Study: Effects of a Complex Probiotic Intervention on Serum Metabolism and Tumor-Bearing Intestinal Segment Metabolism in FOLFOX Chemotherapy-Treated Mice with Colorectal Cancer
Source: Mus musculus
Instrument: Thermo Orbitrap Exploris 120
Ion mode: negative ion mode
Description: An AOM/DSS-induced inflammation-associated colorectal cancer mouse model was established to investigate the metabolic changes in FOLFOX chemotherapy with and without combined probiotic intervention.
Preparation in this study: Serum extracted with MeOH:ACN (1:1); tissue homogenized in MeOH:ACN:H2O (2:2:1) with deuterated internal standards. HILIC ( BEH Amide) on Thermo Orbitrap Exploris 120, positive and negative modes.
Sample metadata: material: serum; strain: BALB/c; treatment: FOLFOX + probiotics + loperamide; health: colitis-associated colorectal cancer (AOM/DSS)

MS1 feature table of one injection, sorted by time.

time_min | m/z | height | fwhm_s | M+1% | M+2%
3.70 | 415.146 | 3.3e4 | 3 | - | -
3.70 | 511.029 | 2.8e4 | 5 | - | -
3.70 | 637.079 | 2.8e4 | 6 | - | -
3.70 | 442.157 | 2.8e4 | 3 | - | -
3.70 | 167.931 | 2.8e4 | 10 | - | -
3.70 | 723.126 | 2.8e4 | 4 | - | -
3.70 | 687.067 | 2.8e4 | 4 | - | -
3.70 | 476.048 | 2.5e4 | 5 | - | -
3.70 | 769.070 | 2.3e4 | 5 | - | -
3.70 | 228.068 | 2.2e4 | 5 | - | -
3.71 | 118.051 | 3.8e5 | 10 | - | -
3.71 | 249.046 | 1.3e5 | 6 | 8 | -
3.71 | 477.118 | 8.8e4 | 6 | - | -
3.71 | 559.121 | 7.9e4 | 6 | - | -
3.71 | 395.115 | 6.8e4 | 9 | - | -
3.71 | 499.100 | 6.0e4 | 4 | - | -
3.71 | 309.067 | 5.7e4 | 7 | - | -
3.71 | 371.042 | 4.6e4 | 6 | - | -
3.71 | 665.084 | 4.3e4 | 4 | 33 | -
3.71 | 417.097 | 4.0e4 | 6 | - | -
3.71 | 236.004 | 3.7e4 | 33 | - | -
3.71 | 563.168 | 3.6e4 | 6 | - | -
3.71 | 645.169 | 3.2e4 | 7 | - | -
3.71 | 429.026 | 3.0e4 | 5 | - | -
3.71 | 437.013 | 2.3e4 | 6 | - | -
3.71 | 416.027 | 2.3e4 | 5 | - | -
3.72 | 335.094 | 2.9e4 | 4 | - | -
3.74 | 367.104 | 1.9e5 | 2 | - | -
3.74 | 215.032 | 1.5e5 | 3 | - | -
3.74 | 115.040 | 1.3e5 | 3 | - | -
3.74 | 481.007 | 7.5e4 | 4 | - | -
3.74 | 648.172 | 7.3e4 | 3 | - | -
3.74 | 319.026 | 6.7e4 | 8 | - | -
3.74 | 283.029 | 6.7e4 | 3 | - | -
3.74 | 652.217 | 6.1e4 | 3 | - | -
3.74 | 588.151 | 5.8e4 | 3 | - | -
3.74 | 586.085 | 5.5e4 | 4 | - | -
3.74 | 283.256 | 4.9e4 | 9 | - | -
3.74 | 189.087 | 4.3e4 | 5 | - | -
3.74 | 668.089 | 4.3e4 | 3 | - | -
3.74 | 246.013 | 3.4e4 | 10 | - | -
3.74 | 231.036 | 3.3e4 | 9 | - | -
3.74 | 229.043 | 3.2e4 | 8 | - | -
3.74 | 750.091 | 3.1e4 | 4 | - | -
3.74 | 670.154 | 2.6e4 | 4 | - | -
3.74 | 569.144 | 2.6e4 | 3 | - | -
3.74 | 230.054 | 2.4e4 | 7 | - | -
3.75 | 118.050 | 1.8e6 | 2 | 4 | -
3.75 | 89.024 | 1.4e6 | 3 | 3 | -
3.75 | 104.035 | 1.4e6 | 3 | - | -
3.75 | 573.218 | 1.2e6 | 2 | - | -
3.75 | 171.006 | 1.1e6 | 3 | - | -
3.75 | 318.095 | 1.1e6 | 3 | - | -
3.75 | 402.163 | 1.0e6 | 3 | 15 | -
3.75 | 256.095 | 8.5e5 | 3 | - | -
3.75 | 127.051 | 7.8e5 | 3 | 5 | -
3.75 | 298.113 | 7.1e5 | 3 | - | -
3.75 | 284.098 | 6.4e5 | 3 | - | -
3.75 | 428.108 | 6.2e5 | 2 | - | -
3.75 | 73.029 | 5.5e5 | 4 | - | -
3.75 | 182.022 | 4.4e5 | 3 | - | -
3.75 | 253.008 | 4.3e5 | 3 | - | -
3.75 | 398.119 | 4.1e5 | 3 | 12 | -
3.75 | 101.024 | 3.9e5 | 4 | - | -
3.75 | 103.040 | 3.7e5 | 4 | - | -
3.75 | 280.235 | 3.4e5 | 13 | - | -
3.75 | 197.021 | 3.3e5 | 3 | - | -
3.75 | 128.035 | 2.7e5 | 3 | - | -
3.75 | 167.043 | 2.6e5 | 7 | 7 | -
3.75 | 135.029 | 2.5e5 | 3 | - | -
3.75 | 195.050 | 2.1e5 | 3 | - | -
3.75 | 116.071 | 2.0e5 | 5 | - | -
3.75 | 154.062 | 1.9e5 | 3 | - | -
3.75 | 480.121 | 1.7e5 | 3 | - | -
3.75 | 146.059 | 1.7e5 | 3 | - | -
3.75 | 112.051 | 1.6e5 | 4 | - | -
3.75 | 192.988 | 1.6e5 | 3 | - | -
3.75 | 232.082 | 1.6e5 | 3 | - | -
3.75 | 133.014 | 1.6e5 | 3 | - | -
3.75 | 74.024 | 1.5e5 | 3 | - | -
3.75 | 274.990 | 1.4e5 | 3 | - | -
3.75 | 339.056 | 1.4e5 | 3 | - | -
3.75 | 123.902 | 1.3e5 | 5 | - | -
3.75 | 164.038 | 1.3e5 | 3 | - | -
3.75 | 566.169 | 1.3e5 | 3 | - | -
3.75 | 88.040 | 1.3e5 | 3 | - | -
3.75 | 399.004 | 1.1e5 | 3 | - | -
3.75 | 484.166 | 1.1e5 | 3 | - | -
3.75 | 112.985 | 1.1e5 | 3 | - | -
3.75 | 113.024 | 8.9e4 | 4 | - | -
3.75 | 338.097 | 8.5e4 | 2 | - | -
3.75 | 506.148 | 8.1e4 | 3 | - | -
3.75 | 173.093 | 7.1e4 | 3 | - | -
3.75 | 125.900 | 7.0e4 | 4 | - | -
3.75 | 129.019 | 6.7e4 | 5 | - | -
3.75 | 311.108 | 6.7e4 | 3 | - | -
3.75 | 295.227 | 6.6e4 | 23 | - | -
3.75 | 226.048 | 6.5e4 | 2 | - | -
3.75 | 200.032 | 6.4e4 | 4 | - | -
3.75 | 109.040 | 6.4e4 | 3 | - | -
3.75 | 142.998 | 6.3e4 | 3 | - | -
3.75 | 147.029 | 6.2e4 | 5 | - | -
3.75 | 294.178 | 6.1e4 | 6 | - | -
3.75 | 114.056 | 6.1e4 | 5 | - | -
3.75 | 105.019 | 5.9e4 | 3 | - | -
3.75 | 87.008 | 5.8e4 | 3 | - | -
3.75 | 98.024 | 5.7e4 | 3 | - | -
3.75 | 71.014 | 5.7e4 | 3 | - | -
3.75 | 279.024 | 5.5e4 | 3 | - | -
3.75 | 218.139 | 5.4e4 | 3 | - | -
3.75 | 317.001 | 5.3e4 | 3 | - | -
3.75 | 562.124 | 5.2e4 | 4 | - | -
3.75 | 119.035 | 5.1e4 | 6 | - | -
3.75 | 90.009 | 5.0e4 | 4 | - | -
3.75 | 173.009 | 4.8e4 | 4 | - | -
3.75 | 221.154 | 4.7e4 | 6 | - | -
3.75 | 234.998 | 4.5e4 | 3 | - | -
3.75 | 85.029 | 4.2e4 | 3 | - | -
3.75 | 75.008 | 3.8e4 | 5 | - | -
3.75 | 504.082 | 3.7e4 | 4 | - | -
3.75 | 125.024 | 3.7e4 | 4 | - | -
3.75 | 174.992 | 3.6e4 | 21 | - | -
3.75 | 245.113 | 3.5e4 | 4 | - | -
3.75 | 159.029 | 3.0e4 | 4 | - | -
3.75 | 112.040 | 3.0e4 | 5 | - | -
3.75 | 220.178 | 3.0e4 | 6 | - | -
3.75 | 329.247 | 2.7e4 | 6 | - | -
3.75 | 307.263 | 2.5e4 | 7 | - | -
3.75 | 149.944 | 2.4e4 | 7 | - | -
3.75 | 157.123 | 2.4e4 | 6 | - | -
3.75 | 114.019 | 2.4e4 | 3 | - | -
3.75 | 250.144 | 2.3e4 | 7 | - | -
3.76 | 302.100 | 8.3e5 | 3 | 9 | -
3.76 | 210.053 | 7.5e5 | 3 | - | -
3.76 | 272.085 | 5.9e5 | 3 | 10 | -
3.76 | 193.035 | 5.6e5 | 3 | 8 | -
3.76 | 228.063 | 4.7e5 | 3 | - | -
3.76 | 103.003 | 4.4e5 | 7 | 4 | -
3.76 | 319.089 | 3.7e5 | 3 | - | -
3.76 | 131.046 | 3.6e5 | 3 | - | -
3.76 | 227.064 | 3.5e5 | 10 | - | -
3.76 | 303.232 | 3.4e5 | 29 | 26 | -
3.76 | 99.008 | 3.4e5 | 3 | - | -
3.76 | 286.101 | 3.1e5 | 3 | 11 | -
3.76 | 253.217 | 2.4e5 | 12 | - | -
3.76 | 299.096 | 2.0e5 | 3 | - | -
3.76 | 374.121 | 2.0e5 | 2 | - | -
3.76 | 187.108 | 1.7e5 | 3 | - | -
3.76 | 77.054 | 1.6e5 | 2 | - | -
3.76 | 285.069 | 1.3e5 | 3 | - | -
3.76 | 284.089 | 1.1e5 | 3 | - | -
3.76 | 168.077 | 9.2e4 | 3 | - | -
3.76 | 78.959 | 9.1e4 | 3 | - | -
3.76 | 94.980 | 8.8e4 | 4 | - | -
3.76 | 120.038 | 7.9e4 | 2 | - | -
3.76 | 165.040 | 7.9e4 | 4 | - | -
3.76 | 224.068 | 7.1e4 | 3 | - | -
3.76 | 236.105 | 7.0e4 | 5 | - | -
3.76 | 102.027 | 6.1e4 | 3 | - | -
3.76 | 356.993 | 5.8e4 | 3 | - | -
3.76 | 388.148 | 5.5e4 | 3 | - | -
3.76 | 269.211 | 5.4e4 | 6 | - | -
3.76 | 241.043 | 4.8e4 | 4 | - | -
3.76 | 113.035 | 4.6e4 | 3 | - | -
3.76 | 102.056 | 4.6e4 | 4 | - | -
3.76 | 304.079 | 4.5e4 | 3 | - | -
3.76 | 163.024 | 4.5e4 | 5 | - | -
3.76 | 142.051 | 4.4e4 | 8 | - | -
3.76 | 218.006 | 4.2e4 | 11 | - | -
3.76 | 139.001 | 4.2e4 | 3 | - | -
3.76 | 332.089 | 4.1e4 | 4 | - | -
3.76 | 245.075 | 3.6e4 | 3 | - | -
3.76 | 256.980 | 3.6e4 | 3 | - | -
3.76 | 138.980 | 3.6e4 | 3 | - | -
3.76 | 249.016 | 3.5e4 | 9 | - | -
3.76 | 231.059 | 3.3e4 | 3 | - | -
3.76 | 413.104 | 3.3e4 | 5 | - | -
3.76 | 361.085 | 3.1e4 | 3 | - | -
3.76 | 353.072 | 2.9e4 | 3 | - | -
3.76 | 149.046 | 2.8e4 | 10 | - | -
3.76 | 199.170 | 2.7e4 | 6 | - | -
3.76 | 322.112 | 2.6e4 | 3 | - | -
3.76 | 110.024 | 2.4e4 | 5 | - | -
3.77 | 131.035 | 3.0e5 | 3 | - | -
3.77 | 189.012 | 2.9e5 | 7 | 4 | -
3.77 | 202.071 | 6.6e4 | 4 | - | -
3.77 | 206.021 | 5.7e4 | 3 | - | -
3.77 | 278.012 | 5.1e4 | 5 | - | -
3.77 | 361.073 | 3.1e4 | 5 | - | -
3.77 | 329.086 | 3.0e4 | 5 | - | -
3.77 | 186.038 | 2.5e4 | 20 | - | -
3.77 | 220.007 | 2.4e4 | 18 | - | -
3.77 | 143.107 | 2.2e4 | 7 | - | -
3.78 | 201.996 | 2.2e5 | 3 | - | -
3.78 | 188.056 | 2.1e5 | 3 | - | -
3.78 | 216.023 | 1.4e5 | 10 | - | -
3.78 | 425.122 | 5.3e4 | 28 | - | -
3.78 | 239.039 | 2.9e4 | 4 | - | -
3.78 | 221.004 | 2.7e4 | 3 | - | -
3.79 | 121.032 | 5.5e5 | 4 | - | -
3.79 | 254.015 | 8.1e4 | 21 | - | -
3.79 | 661.040 | 3.0e4 | 5 | - | -
3.79 | 311.074 | 2.8e4 | 4 | - | -
3.81 | 214.048 | 6.9e5 | 3 | 5 | -
3.81 | 148.970 | 5.2e4 | 19 | - | -
3.81 | 299.025 | 4.5e4 | 3 | - | -
3.81 | 427.018 | 4.4e4 | 19 | - | -
3.81 | 378.054 | 3.0e4 | 3 | - | -
3.81 | 146.973 | 2.6e4 | 19 | - | -
3.81 | 577.058 | 2.5e4 | 5 | - | -
3.82 | 161.045 | 1.2e6 | 13 | 6 | -
3.82 | 296.051 | 3.8e4 | 3 | - | -
3.82 | 273.072 | 3.5e4 | 4 | - | -
3.82 | 574.993 | 3.0e4 | 19 | - | -
3.82 | 469.029 | 2.7e4 | 19 | - | -
3.82 | 99.045 | 2.5e4 | 8 | - | -
3.83 | 174.040 | 8.1e5 | 3 | - | -
3.83 | 404.104 | 1.1e5 | 5 | 17 | -
3.83 | 487.177 | 3.9e4 | 8 | - | -
3.83 | 342.139 | 2.3e4 | 6 | - | -
3.84 | 174.088 | 1.1e5 | 8 | - | -
3.84 | 401.129 | 2.7e4 | 4 | - | -
3.86 | 147.029 | 1.6e5 | 5 | - | -
3.86 | 131.082 | 3.1e4 | 10 | - | -
3.87 | 259.065 | 4.3e4 | 7 | - | -
3.88 | 152.059 | 4.7e5 | 4 | - | -
3.88 | 146.046 | 4.5e5 | 4 | 6 | -
3.88 | 416.178 | 8.9e4 | 3 | - | -
3.88 | 231.023 | 8.2e4 | 3 | - | -
3.88 | 237.037 | 8.0e4 | 3 | - | -
3.88 | 250.031 | 4.8e4 | 5 | - | -
3.88 | 256.044 | 3.8e4 | 6 | - | -
3.88 | 338.047 | 3.2e4 | 5 | - | -
3.88 | 146.958 | 3.1e4 | 10 | - | -
3.88 | 168.027 | 2.8e4 | 4 | - | -
3.88 | 332.033 | 2.6e4 | 6 | - | -
3.90 | 307.114 | 2.6e4 | 5 | - | -
3.93 | 245.077 | 2.7e4 | 3 | - | -
3.94 | 330.031 | 3.3e4 | 28 | - | -
3.94 | 503.210 | 2.6e4 | 3 | - | -
3.95 | 300.085 | 2.9e5 | 2 | - | -
3.95 | 226.048 | 2.5e5 | 3 | - | -
3.95 | 322.066 | 4.2e4 | 2 | - | -
3.95 | 321.063 | 2.7e4 | 8 | - | -
3.97 | 217.082 | 2.2e4 | 4 | - | -
3.98 | 426.960 | 3.5e4 | 19 | - | -
3.98 | 167.931 | 3.2e4 | 19 | - | -
3.98 | 146.959 | 3.1e4 | 18 | - | -
3.98 | 262.955 | 3.0e4 | 19 | - | -
3.99 | 442.992 | 2.6e4 | 18 | - | -
4.01 | 133.014 | 2.6e5 | 3 | - | -
4.01 | 239.114 | 1.2e5 | 3 | - | -
4.01 | 324.092 | 3.3e4 | 5 | - | -
4.02 | 344.957 | 4.3e4 | 13 | - | -
4.02 | 386.032 | 3.7e4 | 4 | - | -
4.02 | 312.108 | 3.4e4 | 4 | - | -
4.02 | 381.008 | 2.8e4 | 12 | - | -
4.02 | 173.957 | 2.3e4 | 18 | - | -
4.04 | 147.963 | 3.2e4 | 19 | - | -
4.04 | 590.967 | 2.8e4 | 12 | - | -
4.05 | 232.978 | 3.5e4 | 19 | - | -
4.05 | 162.939 | 3.3e4 | 19 | - | -
4.05 | 508.963 | 3.1e4 | 18 | - | -
4.06 | 225.099 | 9.4e4 | 3 | - | -
4.06 | 355.977 | 3.6e4 | 12 | - | -
4.06 | 463.011 | 2.4e4 | 12 | - | -
4.08 | 235.953 | 2.8e5 | 15 | - | -
4.08 | 217.991 | 2.2e4 | 5 | - | -
4.11 | 133.014 | 1.3e6 | 5 | - | -
4.11 | 288.949 | 9.4e5 | 3 | - | -
4.11 | 270.938 | 6.1e5 | 3 | - | -
4.11 | 203.067 | 3.3e4 | 8 | - | -
4.12 | 116.071 | 1.7e5 | 7 | - | -
4.12 | 131.034 | 7.6e4 | 8 | - | -
4.12 | 113.024 | 6.9e4 | 6 | - | -
4.12 | 142.050 | 4.7e4 | 6 | - | -
4.12 | 234.879 | 4.6e4 | 5 | - | -
4.12 | 125.900 | 4.5e4 | 8 | - | -
4.12 | 171.102 | 4.5e4 | 7 | - | -
4.12 | 71.014 | 4.3e4 | 6 | - | -
4.12 | 75.008 | 3.8e4 | 5 | - | -
4.12 | 434.865 | 3.4e4 | 4 | - | -
4.12 | 203.022 | 2.9e4 | 9 | - | -
4.12 | 299.258 | 2.7e4 | 7 | - | -
4.13 | 195.926 | 1.7e6 | 3 | - | -
4.13 | 236.883 | 1.5e6 | 3 | - | -
4.13 | 89.024 | 1.5e6 | 5 | 5 | -
4.13 | 336.857 | 1.3e6 | 4 | 2 | 12
4.13 | 176.916 | 1.2e6 | 3 | - | -
4.13 | 254.893 | 1.0e6 | 3 | - | -
4.13 | 259.838 | 6.2e5 | 4 | - | -
4.13 | 97.959 | 5.7e5 | 3 | - | -
4.13 | 314.876 | 5.1e5 | 3 | - | -
4.13 | 292.894 | 3.5e5 | 4 | - | -
4.13 | 352.832 | 3.4e5 | 4 | - | -
4.13 | 232.882 | 3.0e5 | 4 | - | -
4.13 | 179.882 | 2.8e5 | 3 | - | -
4.13 | 79.957 | 2.6e5 | 3 | - | -
4.13 | 198.918 | 2.5e5 | 3 | - | -
4.13 | 314.859 | 2.4e5 | 5 | 19 | 11
4.13 | 118.942 | 2.4e5 | 4 | - | -
4.13 | 434.826 | 2.3e5 | 3 | - | -
4.13 | 218.904 | 2.1e5 | 3 | - | -
4.13 | 238.879 | 1.9e5 | 3 | - | -
4.13 | 396.824 | 1.8e5 | 3 | - | -
4.13 | 198.927 | 1.7e5 | 3 | - | -
4.13 | 130.087 | 1.6e5 | 6 | - | -
4.13 | 330.839 | 1.5e5 | 3 | - | -
4.13 | 112.051 | 1.4e5 | 6 | - | -
4.13 | 297.242 | 1.3e5 | 9 | 17 | -
4.13 | 570.744 | 1.1e5 | 3 | - | -
4.13 | 178.912 | 1.1e5 | 3 | - | -
4.13 | 156.926 | 9.7e4 | 4 | - | -
4.13 | 260.838 | 9.1e4 | 3 | - | -
4.13 | 554.775 | 8.6e4 | 3 | - | -
4.13 | 114.056 | 7.9e4 | 7 | - | -
4.13 | 294.886 | 7.8e4 | 4 | 31 | -
4.13 | 112.985 | 7.8e4 | 6 | - | -
4.13 | 178.963 | 7.3e4 | 5 | - | -
4.13 | 241.217 | 6.9e4 | 17 | 25 | -
4.13 | 354.828 | 6.9e4 | 4 | - | -
4.13 | 295.227 | 6.6e4 | 11 | - | -
4.13 | 90.009 | 6.2e4 | 4 | - | -
4.13 | 111.020 | 4.1e4 | 7 | - | -
4.13 | 414.835 | 3.4e4 | 3 | - | -
4.13 | 329.248 | 3.4e4 | 6 | - | -
4.13 | 119.035 | 3.2e4 | 7 | - | -
4.13 | 157.123 | 3.1e4 | 8 | - | -
4.13 | 134.915 | 3.1e4 | 3 | - | -
4.13 | 95.952 | 3.0e4 | 4 | - | -
4.13 | 117.055 | 3.0e4 | 8 | - | -
4.13 | 390.293 | 3.0e4 | 6 | - | -
4.13 | 278.220 | 2.5e4 | 11 | - | -
4.13 | 158.989 | 2.4e4 | 6 | - | -
4.13 | 143.107 | 2.4e4 | 7 | - | -
4.13 | 111.000 | 2.2e4 | 7 | - | -
4.13 | 164.071 | 2.2e4 | 6 | - | -
4.14 | 141.016 | 1.6e6 | 10 | - | -
4.14 | 456.807 | 9.0e5 | 4 | - | -
4.14 | 472.781 | 5.6e5 | 4 | - | -
4.14 | 576.756 | 3.9e5 | 4 | - | -
4.14 | 592.730 | 3.5e5 | 4 | - | -
4.14 | 103.040 | 3.4e5 | 7 | - | -
4.14 | 73.029 | 2.2e5 | 5 | - | -
4.14 | 219.175 | 1.9e5 | 8 | 14 | -
4.14 | 458.802 | 1.9e5 | 4 | - | -
4.14 | 696.704 | 1.8e5 | 4 | - | -
4.14 | 712.678 | 1.8e5 | 4 | - | -
4.14 | 474.777 | 1.4e5 | 4 | - | -
4.14 | 608.703 | 1.2e5 | 4 | - | -
4.14 | 488.754 | 1.1e5 | 4 | - | -
4.14 | 594.726 | 1.1e5 | 3 | - | -
4.14 | 123.902 | 1.1e5 | 6 | - | -
4.14 | 578.752 | 9.2e4 | 4 | - | -
4.14 | 832.627 | 9.2e4 | 4 | - | -
4.14 | 690.692 | 8.5e4 | 2 | - | -
4.14 | 88.040 | 8.0e4 | 6 | - | -
4.14 | 102.056 | 7.6e4 | 6 | - | -
4.14 | 714.674 | 5.6e4 | 4 | - | -
4.14 | 698.701 | 5.0e4 | 4 | - | -
4.14 | 261.835 | 4.9e4 | 3 | - | -
4.14 | 534.784 | 4.3e4 | 3 | - | -
4.14 | 256.960 | 3.4e4 | 6 | - | -
4.14 | 115.040 | 3.1e4 | 10 | - | -
4.14 | 223.082 | 3.0e4 | 13 | - | -
4.14 | 99.008 | 2.8e4 | 9 | - | -
4.16 | 274.104 | 6.6e5 | 5 | - | -
4.16 | 101.024 | 4.1e5 | 9 | - | -
4.16 | 196.885 | 3.3e5 | 5 | - | -
4.16 | 158.993 | 2.4e5 | 7 | - | -
4.16 | 272.918 | 1.2e5 | 3 | - | -
4.16 | 238.890 | 1.0e5 | 6 | - | -
4.16 | 374.814 | 7.9e4 | 5 | - | -
4.16 | 251.866 | 7.2e4 | 4 | - | -
4.16 | 128.035 | 5.6e4 | 9 | - | -
4.16 | 122.024 | 4.1e4 | 7 | - | -
4.16 | 256.093 | 4.0e4 | 3 | - | -
4.16 | 125.024 | 3.9e4 | 8 | - | -
4.16 | 488.163 | 3.6e4 | 3 | - | -
4.17 | 348.915 | 6.7e5 | 4 | 17 | 8
4.17 | 330.891 | 6.2e5 | 2 | 16 | -
4.17 | 269.942 | 6.2e5 | 4 | - | -
4.17 | 254.910 | 5.5e5 | 2 | - | -
4.17 | 253.913 | 5.5e5 | 3 | - | -
4.17 | 270.925 | 4.5e5 | 3 | - | -
4.17 | 312.855 | 3.3e5 | 4 | - | -
4.17 | 271.938 | 2.7e5 | 3 | 12 | -
4.17 | 312.985 | 2.7e5 | 4 | 11 | -
4.17 | 310.854 | 2.6e5 | 2 | - | -
4.17 | 348.902 | 2.6e5 | 5 | - | -
4.17 | 309.855 | 2.1e5 | 4 | - | -
4.17 | 306.856 | 2.0e5 | 4 | - | -
4.17 | 135.029 | 1.9e5 | 3 | - | -
4.17 | 177.003 | 1.8e5 | 4 | - | -
4.17 | 408.868 | 1.7e5 | 5 | - | -
4.17 | 260.872 | 1.7e5 | 7 | - | -
4.17 | 311.855 | 1.6e5 | 3 | - | -
4.17 | 272.935 | 1.5e5 | 3 | - | -
4.17 | 240.870 | 1.5e5 | 3 | - | -
4.17 | 207.014 | 1.4e5 | 6 | - | -
